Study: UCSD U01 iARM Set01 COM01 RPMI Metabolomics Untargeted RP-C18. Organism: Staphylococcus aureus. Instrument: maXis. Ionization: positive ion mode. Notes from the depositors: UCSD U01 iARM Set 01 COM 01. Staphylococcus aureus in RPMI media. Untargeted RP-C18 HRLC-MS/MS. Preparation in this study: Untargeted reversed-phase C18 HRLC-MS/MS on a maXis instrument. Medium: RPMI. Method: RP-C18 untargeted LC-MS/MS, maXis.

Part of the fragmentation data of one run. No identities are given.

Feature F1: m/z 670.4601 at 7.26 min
[670.459,999]  [667.790,19]  [667.458,14]
[447.293,13]  [389.254,22]  [291.225,14]
[233.180,20]  [175.138,31]  [117.096,34]
[99.087,19]

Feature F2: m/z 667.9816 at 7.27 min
[429.285,267]  [389.256,223]  [313.201,478]
[311.297,228]  [291.224,298]  [233.177,393]
[186.127,218]  [175.138,684]  [117.096,999]
[99.084,230]

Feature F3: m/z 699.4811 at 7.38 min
[699.481,999]  [175.137,50]  [117.100,28]

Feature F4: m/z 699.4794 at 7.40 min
[699.480,999]  [389.255,13]  [313.194,13]
[255.166,13]  [233.177,16]  [176.142,13]
[175.140,33]  [117.097,44]

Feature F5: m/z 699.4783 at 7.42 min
[699.480,999]  [563.392,8]  [331.215,9]
[291.219,8]  [255.159,9]  [233.178,16]
[176.139,8]  [175.139,21]  [118.099,10]
[117.097,41]

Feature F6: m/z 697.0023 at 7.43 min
[487.334,129]  [389.265,127]  [371.235,144]
[331.212,121]  [313.204,211]  [233.179,334]
[186.127,335]  [176.140,147]  [175.137,819]
[117.096,999]

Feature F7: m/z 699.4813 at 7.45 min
[699.480,999]  [447.294,9]  [371.236,11]
[331.216,9]  [233.178,10]  [215.148,18]
[175.137,28]  [117.095,46]

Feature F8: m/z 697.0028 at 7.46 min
[389.258,248]  [291.225,188]  [233.179,472]
[186.126,250]  [175.138,430]  [117.096,999]

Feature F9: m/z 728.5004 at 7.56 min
[728.500,999]  [313.199,23]  [233.181,32]
[175.137,65]  [117.096,69]

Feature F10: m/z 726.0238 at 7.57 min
[551.507,330]  [551.421,160]  [313.205,147]
[291.221,150]  [233.176,392]  [186.131,286]
[175.137,578]  [117.096,999]  [81.038,160]

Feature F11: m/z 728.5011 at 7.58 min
[728.502,999]  [545.373,11]  [371.240,11]
[291.221,12]  [244.169,14]  [233.178,14]
[186.126,11]  [175.137,60]  [157.108,14]
[117.096,85]

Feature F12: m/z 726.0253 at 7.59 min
[551.510,256]  [429.288,186]  [389.254,264]
[255.161,173]  [233.178,538]  [186.128,294]
[175.137,759]  [157.106,182]  [117.096,999]
[99.086,170]

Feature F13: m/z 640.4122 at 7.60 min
[640.410,999]  [617.409,101]  [203.131,83]
[87.050,83]

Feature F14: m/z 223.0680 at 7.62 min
[210.015,96]  [209.014,999]  [208.035,101]
[207.035,528]  [191.003,261]  [155.981,106]
[151.028,135]  [116.975,123]

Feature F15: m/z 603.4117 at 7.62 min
[603.411,999]  [601.400,22]  [157.124,35]

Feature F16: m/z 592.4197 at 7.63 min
[418.999,135]  [356.074,334]  [355.074,999]
[299.065,505]  [285.013,661]  [239.098,526]
[221.087,131]  [167.059,249]  [157.127,128]
[149.049,198]

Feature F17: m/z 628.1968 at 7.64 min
[371.105,211]  [359.031,275]  [357.069,204]
[356.073,339]  [355.073,999]  [300.065,146]
[299.065,532]  [285.012,389]  [225.047,244]
[223.067,607]

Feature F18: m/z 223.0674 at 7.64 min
[211.014,111]  [210.015,214]  [209.015,999]
[208.033,89]  [207.034,395]  [195.001,94]
[192.004,81]  [191.006,280]  [169.042,74]
[73.052,99]

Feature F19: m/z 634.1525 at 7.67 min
[634.150,999]  [358.070,415]  [357.070,534]
[356.075,229]  [355.075,158]  [302.059,193]
[301.056,215]  [300.068,157]  [287.012,174]
[225.064,237]

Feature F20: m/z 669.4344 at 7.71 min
[669.431,999]  [667.785,37]  [667.479,32]
[646.937,35]  [646.428,55]  [397.233,27]
[227.135,35]  [203.135,31]  [189.118,31]
[87.050,65]

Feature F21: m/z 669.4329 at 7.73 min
[669.432,999]  [646.423,53]  [622.028,65]
[87.049,104]

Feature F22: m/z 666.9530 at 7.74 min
[646.430,344]  [622.040,168]  [497.275,260]
[200.124,189]  [145.091,241]  [117.095,214]
[87.050,999]

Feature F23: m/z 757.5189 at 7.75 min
[757.521,999]  [389.248,13]  [372.249,11]
[371.242,10]  [233.179,32]  [215.151,9]
[186.128,20]  [175.136,33]  [117.096,73]
[81.039,11]

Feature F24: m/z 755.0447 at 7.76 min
[679.461,348]  [389.257,235]  [371.241,263]
[291.222,393]  [234.181,230]  [233.178,943]
[186.129,672]  [176.141,256]  [175.136,988]
[117.096,999]

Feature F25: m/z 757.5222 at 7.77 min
[757.522,999]  [389.252,12]  [313.205,15]
[291.223,11]  [244.170,11]  [233.177,28]
[215.149,13]  [186.129,19]  [175.137,49]
[117.096,72]

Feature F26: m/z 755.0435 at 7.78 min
[487.329,173]  [389.257,161]  [313.199,184]
[255.162,123]  [233.179,470]  [215.149,135]
[186.127,280]  [175.138,874]  [117.096,999]
[115.082,145]

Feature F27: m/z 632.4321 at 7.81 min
[632.434,999]  [357.072,137]  [356.072,68]
[355.071,103]  [300.065,56]  [299.064,90]
[287.013,64]  [285.012,57]  [224.068,66]
[223.069,84]

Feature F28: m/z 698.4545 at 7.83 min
[698.454,999]  [676.466,24]  [675.948,25]
[675.450,56]  [203.128,35]  [87.050,106]

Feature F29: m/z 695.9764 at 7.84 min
[694.458,219]  [693.448,267]  [675.448,361]
[261.172,214]  [203.134,252]  [190.907,244]
[117.096,239]  [87.049,999]

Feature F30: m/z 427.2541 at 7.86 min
[427.252,900]  [281.076,422]  [265.077,355]
[229.004,862]  [214.989,591]  [213.010,999]
[198.995,439]  [197.015,881]  [194.999,634]
[179.005,369]

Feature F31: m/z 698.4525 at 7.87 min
[698.455,999]  [87.051,96]

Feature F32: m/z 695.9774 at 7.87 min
[675.948,449]  [675.458,277]  [475.290,263]
[341.196,307]  [261.172,388]  [233.179,270]
[203.132,699]  [87.049,999]

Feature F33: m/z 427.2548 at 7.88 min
[427.254,820]  [281.074,382]  [265.078,446]
[229.005,709]  [214.990,595]  [213.011,904]
[198.995,553]  [197.016,999]  [194.999,515]
[179.005,418]

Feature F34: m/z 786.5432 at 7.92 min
[786.540,999]  [371.249,16]  [291.224,17]
[284.816,22]  [233.178,21]  [186.130,31]
[175.136,64]  [117.097,54]

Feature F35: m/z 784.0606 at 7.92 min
[389.248,225]  [273.190,185]  [233.180,465]
[186.129,192]  [175.137,769]  [117.098,999]

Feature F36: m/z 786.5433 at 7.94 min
[786.543,999]  [737.510,9]  [389.247,10]
[313.203,14]  [284.818,9]  [233.179,38]
[186.128,34]  [175.137,51]  [157.107,14]
[117.096,61]

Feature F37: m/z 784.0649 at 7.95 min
[661.451,118]  [291.211,134]  [273.192,112]
[244.172,181]  [233.177,411]  [186.128,214]
[175.138,610]  [157.108,163]  [117.096,999]
[81.037,143]

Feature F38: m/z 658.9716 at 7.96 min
[353.238,208]  [157.127,999]  [136.068,362]
[99.087,624]

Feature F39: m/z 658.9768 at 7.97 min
[527.353,690]  [157.124,970]  [136.064,826]
[115.081,999]  [99.085,941]

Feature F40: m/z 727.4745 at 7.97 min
[727.476,999]  [725.843,31]  [704.471,27]
[203.134,31]  [87.049,93]

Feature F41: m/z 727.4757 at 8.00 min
[727.477,999]  [704.972,39]  [704.470,56]
[475.291,26]  [203.131,32]  [200.125,36]
[88.053,26]  [87.051,124]

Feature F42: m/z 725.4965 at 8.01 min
[704.985,357]  [203.129,443]  [87.049,999]

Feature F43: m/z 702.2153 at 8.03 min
[429.091,231]  [371.104,306]  [359.031,386]
[357.072,187]  [356.074,356]  [355.073,999]
[299.064,428]  [285.014,248]  [225.048,159]
[223.067,461]

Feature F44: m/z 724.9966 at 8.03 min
[722.504,484]  [87.051,999]

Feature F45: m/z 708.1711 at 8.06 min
[708.171,999]  [361.032,268]  [359.032,218]
[358.071,377]  [357.071,572]  [356.074,429]
[355.072,339]  [225.063,275]  [224.067,243]
[223.066,342]

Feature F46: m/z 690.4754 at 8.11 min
[690.475,999]  [687.812,58]  [687.475,118]
[687.142,133]  [686.807,36]  [190.905,74]
[157.130,68]

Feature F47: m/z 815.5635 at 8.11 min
[815.563,999]  [233.178,51]  [175.136,39]
[117.095,55]

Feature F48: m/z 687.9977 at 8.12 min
[686.463,492]  [686.116,902]  [355.080,769]
[295.194,410]  [190.906,877]  [175.138,461]
[157.128,999]

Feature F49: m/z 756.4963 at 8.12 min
[756.496,999]  [203.132,64]  [87.050,249]

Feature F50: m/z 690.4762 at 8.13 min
[690.475,999]  [688.136,19]  [687.810,53]
[687.478,50]  [687.142,84]  [686.798,28]
[371.239,18]  [206.145,21]  [190.907,23]
[157.128,52]

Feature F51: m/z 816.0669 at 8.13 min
[816.066,999]  [814.548,83]  [814.432,19]
[233.176,52]  [186.129,38]  [175.138,103]
[117.097,65]

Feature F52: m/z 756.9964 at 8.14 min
[757.001,999]  [733.487,86]  [87.050,152]

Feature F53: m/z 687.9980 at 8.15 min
[356.075,385]  [355.074,425]  [215.145,336]
[190.907,999]  [157.127,928]  [117.097,849]
[115.081,464]  [99.085,469]

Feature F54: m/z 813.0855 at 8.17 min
[487.328,195]  [291.217,320]  [244.171,224]
[233.175,307]  [215.151,220]  [186.130,305]
[175.137,462]  [117.095,999]  [115.080,195]
[99.087,228]

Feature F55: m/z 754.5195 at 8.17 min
[117.095,329]  [87.050,999]

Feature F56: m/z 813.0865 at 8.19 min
[429.288,265]  [291.218,334]  [233.176,282]
[215.146,358]  [199.142,282]  [186.127,789]
[175.136,875]  [117.097,999]  [115.081,472]

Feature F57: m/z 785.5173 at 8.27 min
[785.517,999]  [284.821,72]  [190.907,53]
[87.049,131]

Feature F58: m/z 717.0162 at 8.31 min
[157.127,999]  [99.085,643]

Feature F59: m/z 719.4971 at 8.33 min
[719.496,999]  [157.125,97]

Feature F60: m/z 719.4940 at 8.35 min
[719.495,999]  [157.125,57]
